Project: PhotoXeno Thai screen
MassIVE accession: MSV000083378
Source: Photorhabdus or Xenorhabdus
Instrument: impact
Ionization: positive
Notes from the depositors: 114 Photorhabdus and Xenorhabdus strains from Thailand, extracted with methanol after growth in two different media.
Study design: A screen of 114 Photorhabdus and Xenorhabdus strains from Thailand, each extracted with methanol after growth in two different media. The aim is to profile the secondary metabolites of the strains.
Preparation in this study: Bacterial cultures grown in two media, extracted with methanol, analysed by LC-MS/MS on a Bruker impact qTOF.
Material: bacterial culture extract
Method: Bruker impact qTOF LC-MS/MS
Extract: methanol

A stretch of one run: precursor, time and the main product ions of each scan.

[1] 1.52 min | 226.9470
224.1255	9
223.1051	9
209.1477	10
170.1191	12
159.9896	6
158.9644	100
154.0515	8
139.0576	39
138.0879	10
124.1113	12
124.0388	11
123.1120	10
118.0650	11
110.0952	9
108.0799	14
108.0512	8
105.0567	9
96.9294	5
95.9415	8

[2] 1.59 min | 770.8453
499.9026	5
498.9009	10
449.9376	5
439.9953	5
430.9145	37
362.9258	44
341.1120	4
311.0137	4
294.9388	4
291.9771	15
236.0324	7
226.9512	100
158.9643	21

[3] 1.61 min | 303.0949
299.1978	12
262.9891	5
238.1294	6
237.0321	6
236.0323	50
229.1349	7
227.0773	6
219.7934	4
210.0724	6
205.1389	5
201.0969	5
195.0478	4
169.0184	4
166.0715	7
164.9913	5
164.9195	18
161.9874	4
158.9624	6
158.0919	5
148.0747	6
147.1112	15
143.1198	5
138.0677	8
137.0636	33
137.0099	5
136.0614	100
132.0883	5
130.1104	5
130.0855	24
129.1022	20
128.1059	29
119.0349	13
102.0928	4
100.0749	4
98.0582	5

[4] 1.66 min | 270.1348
164.0898	11
163.0864	100
135.0910	31
107.0593	12

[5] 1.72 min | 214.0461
211.1441	37
205.0490	21
190.0768	22
183.1486	32
177.1016	23
167.0052	19
154.1344	22
154.0706	53
153.0665	28
151.1436	18
149.1061	26
148.0946	18
147.0885	31
146.0803	24
139.0408	18
138.1240	29
137.0709	26
132.0670	18
130.9626	18
130.0654	20
127.0835	18
125.0680	18
123.0875	19
119.9470	18
114.0894	41
114.0514	18
111.0818	22
108.0718	22
107.0479	19
103.0528	53
102.9294	18
100.9362	18
99.0619	25
98.9734	20
98.0582	100
95.0689	20

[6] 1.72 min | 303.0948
284.1964	7
247.1136	6
223.1423	7
220.0877	6
195.1078	6
169.0191	8
164.9959	20
156.1014	8
155.9951	8
155.1169	7
155.0809	7
150.0549	6
148.1135	11
147.1119	48
143.1169	6
138.0768	10
137.0640	36
136.0611	100
134.9553	8
134.0950	17
132.0796	9
130.1085	10
130.0856	89
130.0642	9
129.1024	32
129.0688	7
128.1062	91
120.0792	22
117.0735	7
116.0732	11
112.0860	14
112.0735	6
105.0689	11
104.0509	6
98.0591	7
97.0743	9

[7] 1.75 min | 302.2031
300.1927	4
236.0350	7
221.1187	4
215.1305	5
198.1286	5
184.0619	5
168.0796	6
164.9202	5
152.1102	4
151.9572	5
149.9867	4
147.1111	25
137.0629	21
136.0610	100
130.0850	35
129.1032	10
128.1062	42
126.9529	4
120.0807	4
112.0860	4
105.0685	6
104.0525	7
102.0531	5
97.0764	4

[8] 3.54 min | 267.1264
233.1419	51
225.1672	22
215.1025	25
197.0988	35
196.0937	23
193.1379	21
191.0840	25
188.1531	24
186.9511	21
186.0968	33
178.9425	21
175.0865	22
159.0912	40
155.0957	21
152.0690	43
146.0585	25
138.0656	24
135.0892	63
134.9553	24
134.0259	78
133.0275	28
132.0425	26
129.1004	41
125.0706	20
123.0895	44
120.0793	100
115.0827	26
113.9638	25
113.0691	24
112.0353	52
110.0716	52
109.0757	34
107.0476	41
102.0538	28
97.9815	25
95.0853	20

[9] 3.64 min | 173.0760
173.0794	33
171.0537	10
164.0681	9
159.0854	15
158.0840	9
155.0678	24
145.0742	11
144.9311	9
132.0437	12
131.9719	9
130.0639	21
129.0940	8
129.0690	16
128.0606	66
127.0733	7
122.0883	7
118.0639	8
117.0688	25
117.0024	9
115.0539	17
113.0583	17
112.0470	17
111.0429	74
108.0780	15
107.9967	10
106.9986	25
106.0620	15
105.0434	10
103.0513	7
102.9661	7
101.0582	100
100.0733	14
99.0425	45
98.0938	7
97.9940	12
95.0455	8

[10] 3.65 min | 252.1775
194.1365	11
193.1335	100
177.1019	7
173.0806	14
155.0700	9
151.0859	37
150.0784	12
149.0705	9
123.0912	6
123.0548	4
122.0826	9
121.0751	9
111.0432	17
101.0580	16

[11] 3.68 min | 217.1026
217.1063	5
191.0858	5
174.0840	4
173.0806	36
156.0720	7
155.0697	85
127.0748	17
113.0587	21
112.0467	7
111.0429	100
101.0584	35
99.0425	19

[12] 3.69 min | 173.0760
155.0693	38
145.0746	6
130.0630	5
129.0698	4
128.0614	13
127.0734	6
121.0450	4
117.0685	9
115.0556	8
113.0590	14
111.0428	100
106.9986	5
101.0590	63
100.9886	11
100.0494	4
99.0422	18

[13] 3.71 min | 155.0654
155.0687	34
151.0553	12
145.9408	8
143.0722	27
142.0625	11
140.0509	10
133.0782	11
132.9723	10
131.0467	18
130.0639	7
128.1206	7
128.0593	24
127.0722	14
126.0832	10
120.9955	15
118.9459	7
116.9746	19
115.0531	10
113.0591	35
112.0520	14
111.0429	18
110.0358	7
108.0661	9
107.9502	10
105.0429	34
103.9862	7
103.9211	9
103.0537	100
101.0126	7
100.9892	29
100.9408	7
99.0431	61
98.9729	8
98.9506	9
97.9953	8
95.0347	14

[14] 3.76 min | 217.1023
173.0807	28
156.0727	4
155.0699	70
137.0584	6
127.0744	14
113.0582	18
112.0469	8
111.0429	100
101.0582	31
99.0426	12

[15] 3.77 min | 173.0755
169.0745	9
162.9508	5
159.0857	7
156.0745	7
155.0712	43
147.0800	5
144.0810	6
139.0766	5
135.0893	5
134.0458	11
131.9715	5
131.0698	5
130.0658	9
129.0706	18
128.0617	29
127.0748	16
126.0795	6
126.0475	6
126.0213	5
118.9456	5
117.0661	6
116.9590	5
116.0694	5
115.0553	7
113.0588	24
112.0459	12
111.0431	100
108.0801	5
106.0639	8
102.9856	7
101.0587	91
100.9892	11
100.0480	5
99.9887	5
99.0443	30
97.9920	6

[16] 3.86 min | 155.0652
155.0684	50
146.9572	7
145.0140	27
143.0718	43
137.0597	12
136.0981	9
131.0709	16
130.0794	9
130.0631	10
128.0485	10
127.0747	24
124.9661	11
119.0003	16
117.0584	14
116.0619	13
115.0525	13
114.0622	9
113.9643	11
113.0602	89
112.0490	8
111.0430	64
107.9897	14
106.0362	10
106.0116	12
105.0320	8
104.9921	8
103.0531	45
102.0427	13
102.0117	9
101.9954	8
100.9900	32
100.9387	14
100.0463	20
99.0428	100
97.0105	11
96.9597	7

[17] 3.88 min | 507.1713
291.0760	22
274.0688	12
273.0643	100
271.0795	7
259.0783	8
257.0983	12
163.0274	5
145.0163	13

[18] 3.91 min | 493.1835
259.0759	11
258.1029	12
257.0992	100

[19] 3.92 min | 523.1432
442.1989	9
371.1763	9
346.0682	14
345.6853	8
293.0648	9
291.0735	11
291.0388	14
290.0399	22
289.1171	20
289.0713	13
289.0365	86
288.0296	100
287.0446	22
280.1679	8
273.0626	64
271.0762	13
271.0267	11
267.1355	9
231.1118	8
226.1182	10
217.1057	8
217.0520	9
216.1023	11
210.0740	10
183.1511	8
168.0651	20
160.9888	16
160.1096	8
150.0535	8
145.0157	8
138.0540	19
132.1014	14
129.1015	10
126.0542	49
120.0795	17
108.0435	18

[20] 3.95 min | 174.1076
174.1049	17
158.0831	37
155.0619	20
149.0733	8
145.0680	13
138.0152	9
137.9968	13
134.0577	8
133.0890	15
133.0651	16
132.1001	100
132.0695	7
132.0435	7
130.0652	8
129.1116	13
129.0686	40
129.0429	13
128.1069	38
128.0618	62
127.0550	30
125.9427	7
121.0746	8
118.0630	13
118.0202	11
117.0686	26
116.0060	19
115.0732	10
115.0527	50
111.0418	22
111.0197	8
109.0850	7
106.0638	13
105.0713	9
103.0537	8
101.0016	34
97.9936	16

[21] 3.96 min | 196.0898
194.1166	15
181.0735	13
178.0818	12
169.1333	23
165.0701	19
154.0724	100
153.0674	17
149.0700	18
148.0972	12
147.0891	19
135.9435	12
135.0942	15
135.0420	30
134.0817	12
133.0650	12
133.0503	15
131.0509	18
124.1106	58
123.1305	12
121.0742	18
120.9399	12
117.9323	27
115.0537	11
114.9731	13
109.0823	18
108.0782	20
107.0482	22
107.0105	45
100.9429	15
100.0751	68
99.0632	15
98.0954	28
98.0589	59
97.9905	17
96.9584	13
96.0423	14

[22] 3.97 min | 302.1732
289.0627	6
285.1256	6
260.0420	6
253.1645	7
225.1723	7
217.0954	7
200.0894	14
199.0866	100
186.9478	10
186.1036	6
185.1030	7
173.1270	13
173.1089	26
173.0710	6
150.9509	7
148.9696	7
143.0722	5
141.1148	6
134.9550	14
134.0438	7
132.0788	8
131.9747	12
130.0647	6
129.1019	5
128.1170	6
120.0808	8
118.9243	7
112.0853	25
110.0697	7
107.0606	8
105.0669	8
105.0320	10
102.0520	6
98.0209	5
97.0723	5
95.0582	6

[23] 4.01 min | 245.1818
243.1133	17
237.1006	15
227.1144	16
202.0802	22
199.1230	18
198.1107	26
192.0933	15
191.0871	24
183.0661	18
168.9164	20
167.0720	15
160.9483	16
154.0734	37
153.8938	20
153.1043	16
153.0671	19
145.0762	14
142.0311	15
141.1114	16
134.0346	15
132.1011	100
131.0490	20
129.1027	24
128.1066	22
127.0849	14
123.0076	15
120.0803	60
112.0822	16
110.0717	24
107.0597	17
105.0669	16
104.9931	16
103.0532	36
97.9901	15
97.0754	24
95.0238	19

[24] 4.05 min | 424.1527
407.1799	4
390.1718	7
389.1703	30
371.1647	5
342.1532	5
341.1495	20
291.1365	6
265.1273	5
264.1227	33
263.1380	8
246.1128	6
181.0962	5
157.1042	4
156.1015	46
136.0745	5
136.0419	74
134.0262	50
132.0791	6
129.1078	11
128.1059	100
120.0798	15
118.0308	7
116.0691	19
105.0701	5

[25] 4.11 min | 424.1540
407.1830	8
390.1733	10
389.1708	39
342.1544	8
341.1498	32
291.1368	5
265.1271	8
264.1235	53
263.1383	15
254.1004	11
247.1186	6
246.1108	5
242.1009	5
198.0921	10
162.0918	7
157.1047	6
156.1013	56
144.0798	6
137.0462	4
136.0421	60
136.0218	5
134.0262	65
129.1078	13
128.1059	100
120.0797	23
118.0310	8
116.0697	21
114.0544	7

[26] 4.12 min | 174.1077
133.1036	7
132.1010	100
131.0691	4
129.0681	13
128.1059	17
128.0605	30
116.0527	5
116.0074	4
115.0529	10
102.0131	4
101.0020	6
95.0471	4

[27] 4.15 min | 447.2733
447.2766	17
372.1748	4
371.1774	34
370.1892	5
369.1864	8
358.2197	5
334.2263	10
333.7232	31
333.2210	100
290.0706	5
279.1708	7
264.1801	4
258.1105	6
244.1653	23
229.1177	17
226.1548	12
202.1260	7
201.1234	58
197.1277	19
169.1339	21
156.1021	5
149.0228	4
141.1008	6
129.1016	7
120.0796	8
106.0487	5

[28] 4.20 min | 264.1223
242.1300	10
220.0821	7
219.0233	6
200.1156	7
192.0919	9
191.0849	18
188.1751	8
186.1254	5
173.0912	10
168.0784	6
159.0561	6
149.0696	5
141.9694	12
138.0681	7
135.0917	8
134.9549	6
130.0661	8
130.0060	14
129.1011	20
128.1095	6
128.0671	6
127.0732	6
126.0539	7
121.0746	6
120.0790	13
116.0564	5
114.0908	19
113.0329	10
110.0681	5
109.0637	7
107.0474	6
106.0654	5
102.0106	6
100.1108	11
98.0596	7
95.0228	100

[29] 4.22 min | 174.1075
171.1205	6
160.0631	5
157.0758	31
156.0864	4
156.0601	5
155.0604	6
146.0950	6
142.0546	12
140.0458	6
137.1154	5
137.0702	6
134.9566	6
133.1051	6
133.0741	5
132.1008	100
132.0688	6
130.0649	21
129.0650	9
128.1054	8
128.0633	10
128.0394	6
124.0222	5
122.0607	5
117.0672	5
117.0044	4
116.9845	4
116.0519	4
115.0542	11
115.0410	4
108.0672	14
107.0487	5
106.9967	6
105.0676	5
103.0542	4
102.0130	4
101.0018	9

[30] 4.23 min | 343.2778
301.1167	4
288.1608	4
239.1172	7
230.1983	7
213.0873	6
209.1068	5
209.0933	8
201.0534	5
197.9952	5
191.9763	4
186.0695	6
182.0365	5
181.0969	12
179.9859	4
175.0858	7
174.1125	30
156.1032	11
155.9849	4
147.0893	4
146.0604	5
142.9749	10
141.1136	9
138.1008	5
133.1063	5
133.0287	5
132.1008	86
131.0481	6
128.1060	100
120.0782	20
120.0491	4
116.0699	9
114.1002	4
110.0690	5

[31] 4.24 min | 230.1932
228.1570	24
227.1544	28
207.0678	20
202.0812	21
185.0696	21
185.0461	22
181.1173	23
181.0960	43
173.0438	25
171.0929	31
159.0318	28
153.9218	22
144.0685	20
143.0870	23
141.9688	20
140.0717	22
137.0237	20
133.0799	20
128.0659	23
126.0540	20
125.0696	67
118.9450	21
117.9361	24
116.9831	24
116.9696	29
115.0750	35
114.9701	21
114.1009	75
112.0362	22
111.0890	25
108.0437	22
106.0165	28
104.9995	22
101.0220	100
100.0378	58
97.9892	79

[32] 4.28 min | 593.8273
593.8304	51
592.3229	11
592.2723	5
591.3145	7
590.9529	6
590.8151	28
590.3107	29
586.3262	15
585.8197	50
585.3173	100
563.8215	21
563.3238	32
554.8144	7
554.3195	6
450.2582	6
436.7344	6
434.0847	6
414.7451	6
402.1463	7
390.0970	5
369.2169	5
363.1721	5
362.1667	7
359.1302	5
344.0934	6
343.1349	8
341.1401	9
313.1237	8
299.1770	5
298.1785	13
296.0907	6
263.1369	5
227.1393	23
199.1416	7
175.1186	5
136.0760	10

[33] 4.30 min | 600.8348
600.8386	43
593.8293	6
593.3287	19
592.8272	57
592.3255	100
571.3333	7
570.8318	23
570.3311	36
561.8220	4
561.3246	4
298.1765	15
227.1388	26
199.1439	4

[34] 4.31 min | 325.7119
269.1747	51
261.0265	5
244.1649	15
227.1591	11
226.1549	100
197.1277	22
183.1477	7
170.1375	7
169.1338	49
152.9457	8
150.0580	11
146.0631	12
136.0747	7
134.9549	5
133.0298	7
130.1047	6
129.1018	98
120.0803	5
116.0696	23
104.0517	19
98.0582	5

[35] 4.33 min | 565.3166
565.3206	34
557.8102	22
557.3076	44
556.8075	100
535.8152	11
535.3146	21
534.8126	45
526.3019	6
525.8053	6
513.3045	4
443.7406	6
421.7473	4
298.1755	5
286.1667	9
227.1386	22
199.1442	6
133.0607	5

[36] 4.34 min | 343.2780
343.2831	78
285.1419	27
242.1289	73
229.1542	29
214.1337	55
210.0073	23
209.0946	31
200.1200	27
195.0762	33
191.0938	42
185.1633	27
181.0970	38
181.0497	28
172.1111	20
162.0543	20
155.0842	23
154.0946	20
148.9753	24
147.0607	24
144.0818	25
140.0703	26
134.9549	100
133.0298	27
132.1004	26
132.0519	29
131.0483	81
130.0831	21
130.0642	21
130.0492	21
129.1005	21
120.0806	23
116.0697	84
112.0865	23
103.0530	29
98.0578	23
95.0845	49

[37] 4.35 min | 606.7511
604.2974	33
600.8318	22
594.3265	25
525.2267	20
506.2949	21
441.2350	19
409.2413	22
397.4684	19
394.1585	49
365.1100	19
360.1918	19
340.1503	24
312.1906	21
298.1744	28
295.1307	29
293.1108	26
286.1673	76
275.1061	20
264.1347	18
259.1115	21
241.0790	19
230.1559	19
229.1546	100
215.1363	18
211.1450	33
204.0950	19
200.1396	22
199.1449	27
199.1077	22
197.1281	49
183.1487	19
166.0608	19
136.0763	20
120.0805	19
102.0527	19
98.0569	25

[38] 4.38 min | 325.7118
270.1766	4
269.1735	67
244.1661	10
227.1591	13
226.1548	100
211.1432	4
197.1284	17
170.1357	4
169.1334	45
152.9470	4
150.0570	6
146.0621	5
130.1045	6
129.1013	97
116.0694	30
104.0518	11
98.0589	4

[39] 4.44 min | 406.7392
405.1628	100
341.1924	4
219.0766	5
197.1294	5
193.0983	6
169.1346	7
149.0700	12
136.0736	5
134.9767	6
129.0999	5
120.0795	9

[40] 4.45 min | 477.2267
477.2296	100
444.2195	13
432.1764	9
432.0960	7
397.1916	7
396.1834	7
395.7258	7
372.7354	14
372.2361	37
371.1048	8
337.2164	8
314.0453	7
269.1729	10
240.1006	9
227.1115	8
220.0914	9
212.0934	7
211.1447	9
197.1282	11
177.1021	9
166.0564	8
164.1048	8
162.0579	8
159.0927	9
155.0808	13
148.1140	7
136.0751	9
134.0649	7
130.0661	7
129.1004	18
128.1067	7
127.0851	10
122.0591	10
120.0802	17
104.0507	9
102.0546	7
